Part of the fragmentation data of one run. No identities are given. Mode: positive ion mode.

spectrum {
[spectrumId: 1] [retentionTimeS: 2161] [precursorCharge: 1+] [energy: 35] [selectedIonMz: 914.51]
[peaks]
870.78,"1.00"
734.45,"0.97"
896.06,"0.91"
469.12,"0.74"
610.83,"0.70"
752.45,"0.64"
727.33,"0.61"
854.59,"0.58"
880.41,"0.57"
827.62,"0.56"
751.36,"0.54"
600.22,"0.53"
657.60,"0.49"
855.64,"0.48"
895.26,"0.48"
877.41,"0.45"
770.08,"0.43"
773.25,"0.43"
}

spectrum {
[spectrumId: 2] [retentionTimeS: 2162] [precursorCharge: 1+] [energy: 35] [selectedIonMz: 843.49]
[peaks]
825.41,"1.00"
424.41,"0.94"
551.33,"0.82"
579.22,"0.72"
813.32,"0.71"
505.20,"0.68"
681.39,"0.67"
765.55,"0.63"
458.98,"0.54"
468.22,"0.52"
469.96,"0.51"
533.18,"0.46"
783.72,"0.44"
331.25,"0.44"
764.30,"0.42"
820.20,"0.38"
802.53,"0.37"
343.68,"0.36"
}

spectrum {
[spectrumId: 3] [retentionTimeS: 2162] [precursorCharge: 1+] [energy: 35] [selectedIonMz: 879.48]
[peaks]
861.53,"1.00"
597.16,"0.45"
847.28,"0.45"
707.29,"0.44"
735.44,"0.41"
703.51,"0.34"
555.41,"0.27"
833.31,"0.25"
551.33,"0.24"
637.29,"0.24"
553.35,"0.24"
819.78,"0.23"
820.49,"0.23"
717.41,"0.22"
749.40,"0.22"
569.15,"0.21"
533.15,"0.20"
702.89,"0.19"
}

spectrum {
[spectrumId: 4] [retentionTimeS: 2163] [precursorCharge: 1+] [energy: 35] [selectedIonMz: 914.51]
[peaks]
895.61,"1.00"
877.93,"0.81"
734.24,"0.79"
699.62,"0.59"
568.17,"0.55"
567.49,"0.50"
855.40,"0.48"
590.34,"0.44"
854.43,"0.41"
682.33,"0.41"
728.65,"0.41"
406.36,"0.39"
752.42,"0.37"
670.61,"0.35"
469.24,"0.35"
485.07,"0.34"
684.46,"0.34"
574.21,"0.30"
}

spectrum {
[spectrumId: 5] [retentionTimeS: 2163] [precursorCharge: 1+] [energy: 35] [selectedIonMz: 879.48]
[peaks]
861.61,"1.00"
555.19,"0.96"
597.28,"0.71"
833.25,"0.70"
860.96,"0.70"
847.57,"0.66"
703.21,"0.64"
793.20,"0.56"
665.51,"0.53"
551.29,"0.49"
707.32,"0.48"
623.40,"0.45"
696.50,"0.45"
819.86,"0.45"
749.33,"0.43"
523.29,"0.42"
663.23,"0.40"
683.41,"0.39"
}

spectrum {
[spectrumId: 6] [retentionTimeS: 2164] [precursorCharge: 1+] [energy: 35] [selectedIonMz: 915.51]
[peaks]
897.45,"1.00"
567.15,"0.68"
571.06,"0.66"
403.40,"0.66"
735.65,"0.65"
610.12,"0.57"
440.11,"0.56"
439.39,"0.53"
867.44,"0.48"
739.49,"0.46"
753.48,"0.45"
409.17,"0.44"
896.72,"0.43"
429.41,"0.40"
797.51,"0.38"
754.14,"0.37"
663.57,"0.36"
477.37,"0.36"
}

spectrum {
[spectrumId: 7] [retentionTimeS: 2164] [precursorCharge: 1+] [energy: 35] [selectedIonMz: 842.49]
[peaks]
764.51,"1.00"
824.47,"0.67"
369.48,"0.26"
439.02,"0.26"
468.80,"0.24"
701.67,"0.22"
514.31,"0.21"
783.53,"0.21"
468.05,"0.19"
809.87,"0.18"
609.82,"0.16"
801.76,"0.16"
822.44,"0.16"
782.13,"0.15"
609.03,"0.14"
756.35,"0.13"
730.59,"0.12"
745.75,"0.12"
}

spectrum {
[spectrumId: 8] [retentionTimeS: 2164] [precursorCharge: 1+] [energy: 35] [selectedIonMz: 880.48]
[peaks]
468.25,"1.00"
356.17,"0.24"
331.21,"0.13"
862.48,"0.08"
460.46,"0.07"
387.39,"0.06"
555.23,"0.04"
624.27,"0.04"
553.24,"0.04"
275.26,"0.04"
551.30,"0.03"
834.34,"0.03"
707.71,"0.03"
717.52,"0.03"
666.45,"0.03"
708.63,"0.03"
348.82,"0.03"
683.38,"0.03"
}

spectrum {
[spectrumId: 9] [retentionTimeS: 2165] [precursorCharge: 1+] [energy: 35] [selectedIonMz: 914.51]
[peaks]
575.78,"1.00"
896.26,"0.75"
854.45,"0.71"
500.95,"0.66"
433.15,"0.64"
557.19,"0.58"
635.35,"0.56"
458.17,"0.54"
710.55,"0.53"
470.23,"0.52"
333.31,"0.50"
868.74,"0.49"
752.15,"0.48"
642.42,"0.48"
395.77,"0.43"
816.15,"0.42"
684.67,"0.42"
830.30,"0.41"
}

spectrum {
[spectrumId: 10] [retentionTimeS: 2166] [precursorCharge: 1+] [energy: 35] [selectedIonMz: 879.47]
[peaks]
555.24,"1.00"
861.21,"0.82"
551.29,"0.66"
847.44,"0.58"
735.47,"0.57"
703.49,"0.55"
707.38,"0.54"
663.16,"0.46"
569.35,"0.46"
550.21,"0.44"
664.99,"0.40"
623.30,"0.37"
567.22,"0.35"
820.33,"0.34"
833.35,"0.32"
499.27,"0.31"
539.27,"0.29"
835.43,"0.28"
}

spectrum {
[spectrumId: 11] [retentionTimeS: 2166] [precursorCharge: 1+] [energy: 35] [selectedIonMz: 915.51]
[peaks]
518.80,"1.00"
571.32,"0.84"
454.98,"0.71"
567.47,"0.54"
579.28,"0.48"
307.14,"0.43"
884.94,"0.41"
621.97,"0.40"
669.22,"0.38"
623.31,"0.37"
752.04,"0.36"
510.81,"0.34"
735.51,"0.32"
472.33,"0.30"
589.43,"0.30"
609.45,"0.29"
664.71,"0.29"
817.38,"0.29"
}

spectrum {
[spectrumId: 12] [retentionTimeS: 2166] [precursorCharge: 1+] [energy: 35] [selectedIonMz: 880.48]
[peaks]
468.20,"1.00"
862.40,"0.15"
331.08,"0.12"
356.26,"0.11"
861.66,"0.07"
570.25,"0.05"
540.45,"0.04"
555.49,"0.04"
556.37,"0.04"
387.23,"0.04"
664.38,"0.04"
704.32,"0.04"
518.34,"0.04"
708.31,"0.04"
794.16,"0.04"
624.27,"0.03"
746.95,"0.03"
848.41,"0.03"
}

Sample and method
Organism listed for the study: Arabidopsis thaliana
Acquired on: LTQ-FT (Thermo Fisher Scientific)
Run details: organism: Arabidopsis thaliana; tissue: leaf; isolate: KDRI2022_SE20_AT0001
Title: Arabidopsis thaliana leaf metabolite analysis for a software test
